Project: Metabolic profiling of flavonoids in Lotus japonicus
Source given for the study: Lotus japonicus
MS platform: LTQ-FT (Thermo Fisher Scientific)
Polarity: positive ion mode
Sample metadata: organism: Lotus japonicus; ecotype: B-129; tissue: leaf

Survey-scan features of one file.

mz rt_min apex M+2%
378.0349 47.97 6.8e4 -
480.9805 47.98 1.9e4 -
562.8425 47.98 1.7e4 -
1102.6592 48.03 1.7e4 -
810.3956 48.05 6.7e4 -
249.2058 48.06 3.3e4 -
271.1878 48.08 2.7e4 -
610.2681 48.09 8.2e4 -
378.0349 48.11 7.4e4 -
1101.6550 48.11 2.5e4 -
266.2324 48.12 3.6e4 -
271.1878 48.14 2.8e4 -
540.9434 48.16 4.6e4 -
805.2912 48.17 1.8e4 -
249.2059 48.20 3.9e4 -
266.2324 48.22 3.6e4 -
517.1339 48.23 2.2e4 -
810.3914 48.24 8.5e4 -
562.8423 48.25 1.7e4 -
376.0378 48.30 6.5e4 -
378.0349 48.30 6.4e4 -
1126.6501 48.32 5.5e4 -
769.3848 48.33 5.8e4 -
786.4114 48.33 3.0e4 -
810.3952 48.34 6.3e4 -
818.9192 48.37 1.9e4 -
550.8483 48.37 2.1e4 -
304.6404 48.37 1.6e4 -
791.3667 48.38 2.2e4 -
266.2324 48.39 3.0e4 -
1126.6393 48.40 3.3e4 -
271.1877 48.42 2.6e4 -
266.2323 48.44 3.3e4 -
235.1803 48.44 1.6e4 -
378.0349 48.45 6.0e4 -
271.1877 48.50 3.0e4 -
304.6405 48.52 1.6e4 -
249.2058 48.53 3.9e4 -
1121.7312 48.53 1.6e4 -
1102.6583 48.53 1.6e4 -
235.1803 48.56 1.8e4 -
266.2324 48.58 3.3e4 -
376.0379 48.59 7.0e4 -
249.2058 48.59 3.5e4 -
271.1878 48.59 2.7e4 -
378.0349 48.63 6.4e4 -
570.3261 48.63 3.1e4 -
551.3341 48.67 4.1e4 -
611.2881 48.67 2.9e4 -
376.0378 48.67 6.2e4 -
249.2058 48.67 3.7e4 -
551.8536 48.70 1.6e4 -
271.1878 48.73 2.6e4 -
376.0379 48.78 7.1e4 -
550.8480 48.78 2.0e4 -
249.2058 48.80 3.5e4 -
561.8317 48.80 3.4e4 -
610.2748 48.81 1.0e5 -
1126.6357 48.81 6.3e4 -
266.2325 48.81 3.4e4 -
235.1803 48.88 1.8e4 -
1101.6551 48.91 2.2e4 -
562.8428 48.94 2.0e4 -
980.4113 48.97 1.7e4 -
380.0282 48.98 8.5e4 -
249.2058 49.02 3.8e4 -
988.4220 49.02 1.8e4 -
810.3951 49.03 8.9e4 -
376.0379 49.05 6.9e4 -
304.6405 49.06 1.6e4 -
378.0349 49.08 7.6e4 -
266.2324 49.09 3.5e4 -
1102.6584 49.09 1.7e4 -
521.1652 49.11 2.1e4 -
235.1803 49.11 1.6e4 -
271.1878 49.13 3.0e4 -
378.0349 49.14 6.3e4 -
810.3983 49.15 6.6e4 -
1126.6416 49.15 2.2e4 -
1110.6617 49.17 1.6e4 -
376.0378 49.17 6.4e4 -
538.1916 49.17 4.4e4 -
266.2323 49.17 3.5e4 -
811.3944 49.18 2.2e4 -
249.2059 49.19 4.1e4 -
271.1877 49.22 3.0e4 -
562.8429 49.22 2.1e4 -
266.2323 49.24 3.1e4 -
380.0308 49.26 5.2e4 -
376.0379 49.28 7.0e4 -
266.2324 49.28 3.1e4 -
235.1804 49.28 1.7e4 -
378.0350 49.30 6.7e4 -
550.8481 49.31 2.0e4 -
610.2676 49.32 6.2e4 -
438.2332 49.36 2.0e4 -
235.1803 49.36 1.6e4 -
271.1878 49.38 2.9e4 -
249.2059 49.39 4.3e4 -
633.2916 49.39 2.5e4 -
816.9660 49.43 1.9e4 -
376.0379 49.44 7.5e4 -
266.2324 49.47 3.7e4 -
1046.5234 49.47 2.9e4 -
1067.5020 49.49 1.6e4 -
207.1592 49.50 9.4e4 -
380.0323 49.50 7.0e4 -
1045.5205 49.50 5.9e4 -
562.8422 49.50 1.9e4 -
810.3894 49.51 8.5e4 -
377.0410 49.51 5.6e4 -
1139.6142 49.51 4.9e4 -
570.3234 49.51 3.4e4 -
379.0381 49.53 2.4e4 -
1102.6588 49.55 1.6e4 -
562.8419 49.56 1.8e4 -
304.6406 49.56 1.6e4 -
249.2058 49.58 3.7e4 -
207.1611 49.59 9.2e4 -
1140.6195 49.59 3.3e4 -
249.2058 49.63 3.4e4 -
1101.6548 49.63 2.2e4 -
810.3900 49.68 7.2e4 -
266.2323 49.69 3.4e4 -
249.2058 49.74 3.8e4 -
810.3897 49.78 9.0e4 -
562.3336 49.78 2.4e4 -
374.5645 49.78 1.7e4 -
249.2058 49.80 3.7e4 -
376.0378 49.82 7.3e4 -
550.8482 49.83 2.1e4 -
304.6405 49.83 1.6e4 -
249.2058 49.88 3.7e4 -
304.6403 49.89 1.6e4 -
540.6118 49.90 4.4e4 -
609.2684 49.91 2.0e4 -
249.2059 49.93 3.5e4 -
380.0314 49.93 6.0e4 -
562.8427 49.94 1.9e4 -
561.8394 49.97 7.9e4 -
378.0350 49.97 7.1e4 -
551.3515 49.97 3.6e4 -
1126.6864 50.00 6.6e4 -
1101.6881 50.29 1.9e4 -
1101.6887 50.52 1.6e4 -
307.9999 50.96 3.4e4 -
810.3898 51.02 1.7e4 -
814.9613 51.03 1.8e4 -
480.9864 51.08 6.2e4 -
814.9640 51.11 1.6e4 -
816.9558 51.13 3.1e4 -
551.3284 51.16 5.2e4 -
482.9794 51.16 3.8e4 -
816.9635 51.21 3.7e4 -
405.2072 51.29 1.9e4 -
1163.6148 51.32 5.2e4 -
405.4583 51.34 1.6e4 -
405.2073 51.36 2.0e4 -
482.9826 51.36 2.8e4 -
540.9510 51.41 4.6e4 -
550.8477 51.42 1.6e4 -
610.2719 51.44 3.7e4 -
309.9960 51.44 3.4e4 -
478.9847 51.50 7.8e4 -
480.9855 51.52 1.0e5 -
610.2704 51.52 8.7e4 -
405.2074 51.56 2.1e4 -
816.9571 51.57 3.0e4 -
405.4570 51.57 1.7e4 -
482.9832 51.60 5.8e4 -
561.2463 51.60 1.6e4 -
814.9643 51.66 2.4e4 -
550.8481 51.68 1.8e4 -
480.9815 51.71 1.1e5 -
309.9959 51.71 8.3e4 -
405.4579 51.75 1.7e4 -
609.2701 51.75 7.3e4 -
478.9860 51.80 9.7e4 -
550.8484 51.82 2.6e4 -
405.2079 51.82 2.4e4 -
478.9894 51.85 9.0e4 -
378.0377 51.86 3.9e4 -
1123.6290 51.89 3.6e4 -
1164.5901 51.89 3.3e4 -
481.9859 51.97 1.9e4 -
405.4583 52.00 1.6e4 -
378.0360 52.00 3.6e4 -
1102.6568 52.01 1.9e4 -
307.9977 52.04 7.9e4 -
818.9534 52.05 3.3e4 -
812.9193 52.15 3.7e4 -
478.9858 52.16 9.9e4 -
816.9647 52.16 8.0e4 -
814.9660 52.16 7.5e4 -
818.9544 52.18 5.4e4 -
1101.6527 52.25 2.2e4 -
841.3745 52.29 9.9e4 -
816.9615 52.29 9.5e4 -
405.2079 52.29 9.3e4 -
550.8484 52.29 7.7e4 -
1123.6340 52.29 7.6e4 -
408.4933 52.29 7.4e4 -
405.4587 52.29 7.2e4 -
407.4946 52.29 6.8e4 -
304.6380 52.29 6.2e4 -
559.3619 52.29 3.7e4 -
408.4883 52.29 3.3e4 -
367.2292 52.29 1.6e4 -
480.9737 52.32 2.0e4 -
478.9832 52.36 8.1e4 -
405.2072 52.37 2.1e4 -
1165.5619 52.41 3.9e4 -
550.8472 52.42 1.6e4 -
480.9809 52.43 1.1e5 -
818.9613 52.44 4.5e4 -
842.8708 52.44 1.6e4 -
307.9994 52.46 5.7e4 -
405.4579 52.48 1.7e4 -
540.9436 52.49 4.9e4 -
818.9622 52.51 2.0e4 -
815.9904 52.52 4.5e4 -
1125.6852 52.52 2.0e4 -
405.2076 52.54 2.5e4 -
405.4582 52.54 1.9e4 -
611.2871 52.55 2.9e4 -
1123.6318 52.57 4.7e4 -
482.9798 52.60 4.5e4 -
550.8484 52.61 1.9e4 -
1165.6173 52.62 2.0e4 -
1102.6567 52.62 1.8e4 -
1361.7598 52.62 1.7e4 -
481.9874 52.63 3.4e4 -
405.4583 52.65 1.9e4 -
814.9652 52.71 4.6e4 -
818.9620 52.72 3.3e4 -
1124.6344 52.76 2.2e4 -
482.9804 52.82 1.1e5 -
405.2063 52.82 2.0e4 -
482.9804 52.88 8.1e4 -
478.9851 52.90 8.6e4 -
550.8481 52.90 1.7e4 -
816.9598 52.96 4.6e4 -
378.0364 52.98 6.0e4 -
550.8483 53.04 2.0e4 -
814.9673 53.08 3.6e4 -
481.9898 53.08 1.9e4 -
309.9998 53.12 9.9e4 -
1123.6397 53.12 3.5e4 -
1101.6525 53.17 2.1e4 -
818.9595 53.19 2.9e4 -
405.4586 53.22 1.8e4 -
550.8483 53.23 1.9e4 -
814.9616 53.24 3.4e4 -
480.9818 53.26 1.0e5 -
478.9870 53.29 8.4e4 -
405.2071 53.31 2.0e4 -
812.9606 53.32 1.9e4 -
1124.6772 53.35 6.0e4 -
818.9093 53.37 3.2e4 -
814.9663 53.40 6.2e4 -
405.2074 53.45 2.2e4 -
405.4580 53.45 1.9e4 -
480.9850 53.46 8.8e4 -
308.0004 53.47 1.6e4 -
816.9662 53.51 4.4e4 -
582.3064 53.52 3.0e4 -
378.0336 53.57 2.4e4 -
480.9826 53.62 9.4e4 -
551.3386 53.62 2.0e4 -
609.2644 53.65 1.1e5 -
405.4584 53.67 1.7e4 -
378.0352 53.68 4.7e4 -
812.9139 53.68 3.7e4 -
814.9641 53.70 1.8e4 -
308.0008 53.71 1.1e5 -
551.3513 53.71 3.9e4 -
540.6104 53.77 2.2e4 -
815.9713 53.77 1.7e4 -
405.2075 53.80 2.3e4 -
309.9973 53.83 1.8e4 -
540.9449 53.84 2.9e4 -
818.9150 53.85 4.8e4 -
405.4579 53.86 1.7e4 -
304.6404 53.86 1.6e4 -
550.8478 53.89 1.8e4 -
814.9637 53.95 3.9e4 -
405.4584 53.97 1.8e4 -
482.9833 53.99 4.5e4 -
478.9872 54.04 7.7e4 -
405.4581 54.06 1.8e4 -
1361.2583 54.11 2.5e4 -
550.8483 54.11 2.1e4 -
235.1815 54.12 9.4e4 -
1361.7592 54.13 1.8e4 -
812.4209 54.13 2.7e4 -
1166.6163 54.13 1.7e4 -
378.0357 54.15 3.7e4 -
551.3303 54.15 2.7e4 -
309.9975 54.16 1.6e4 -
308.0024 54.17 1.0e5 -
609.2683 54.20 1.9e4 -
1163.6151 54.21 5.7e4 -
815.9696 54.21 4.1e4 -
611.2847 54.21 3.0e4 -
405.4581 54.25 1.8e4 -
818.9536 54.26 3.6e4 -
816.9604 54.29 5.1e4 -
816.9628 54.34 1.0e5 -
1123.6406 54.34 4.2e4 -
1165.6183 54.34 3.9e4 -
540.9423 54.38 3.4e4 -
482.9806 54.40 6.6e4 -
818.9081 54.42 3.9e4 -
610.2671 54.49 6.5e4 -
818.9577 54.49 3.2e4 -
405.4582 54.55 1.8e4 -
309.9974 54.55 1.6e4 -
550.8480 54.56 1.8e4 -
1164.6167 54.57 3.6e4 -
1166.6230 54.57 2.2e4 -
818.9639 54.59 6.1e4 -
810.3917 54.63 3.0e4 -
308.0001 54.63 1.6e4 -
814.9590 54.64 5.0e4 -
378.0329 54.68 2.7e4 -
308.0024 54.71 7.3e4 -
311.9951 54.71 2.3e4 -
482.9809 54.74 5.2e4 -
481.9855 54.74 2.8e4 -
376.0370 54.76 4.1e4 -
378.0336 54.76 4.1e4 -
551.8531 54.77 1.6e4 -
478.9875 54.79 1.1e5 -
818.9638 54.79 7.7e4 -
815.9614 54.79 4.3e4 -
1166.6142 54.79 1.8e4 -
309.9974 54.81 1.0e5 -
610.2650 54.84 5.2e4 -
405.4581 54.84 2.0e4 -
550.8476 54.84 1.8e4 -
818.9083 54.93 2.4e4 -
378.0345 54.96 4.7e4 -
405.2073 54.99 2.3e4 -
405.4582 55.00 1.7e4 -
482.9826 55.06 4.3e4 -
480.9815 55.09 1.1e5 -
611.2881 55.09 2.4e4 -
308.0012 55.12 5.8e4 -
405.2069 55.14 2.2e4 -
610.2671 55.15 8.0e4 -
311.9956 55.15 3.2e4 -
405.4583 55.22 1.6e4 -
816.9633 55.25 6.6e4 -
814.9671 55.25 5.3e4 -
818.9142 55.25 4.4e4 -
309.9970 55.29 1.7e4 -
478.9854 55.35 8.6e4 -
540.9517 55.39 6.4e4 -
1101.6526 55.41 2.5e4 -
550.8483 55.41 2.1e4 -
309.9974 55.41 1.6e4 -
378.0364 55.42 3.5e4 -
482.9832 55.45 8.5e4 -
819.9843 55.47 2.7e4 -
405.4585 55.47 1.6e4 -
814.9671 55.53 4.0e4 -
378.0333 55.54 4.6e4 -
308.0004 55.57 1.6e4 -
551.3512 55.58 3.6e4 -
815.9757 55.59 5.1e4 -
609.2669 55.61 1.0e5 -
816.9634 55.61 2.2e4 -
405.2075 55.64 2.4e4 -
550.8482 55.67 2.0e4 -
376.0398 55.70 4.5e4 -
309.9974 55.72 1.7e4 -
817.9566 55.73 6.3e4 -
1164.6165 55.73 5.1e4 -
308.0011 55.75 6.1e4 -
378.0346 55.79 2.2e4 -
551.8542 55.79 1.7e4 -
1102.6547 55.82 1.7e4 -
235.1796 55.86 1.1e5 -
482.9795 55.86 4.7e4 -
818.9529 55.86 2.6e4 -
308.0013 55.87 8.2e4 -
540.6112 55.87 2.3e4 -
405.4585 55.89 1.8e4 -
1119.7226 55.91 2.2e4 -
235.1821 55.93 8.5e4 -
550.8477 55.94 1.9e4 -
479.9873 55.95 1.7e4 -
405.2075 55.96 2.3e4 -
405.4582 56.00 1.7e4 -
1123.6760 56.01 7.4e4 -
1164.6266 56.01 6.8e4 -
1360.7643 56.03 2.9e4 -
814.9698 56.04 9.2e4 -
482.9801 56.04 7.2e4 -
582.3041 56.04 4.0e4 -
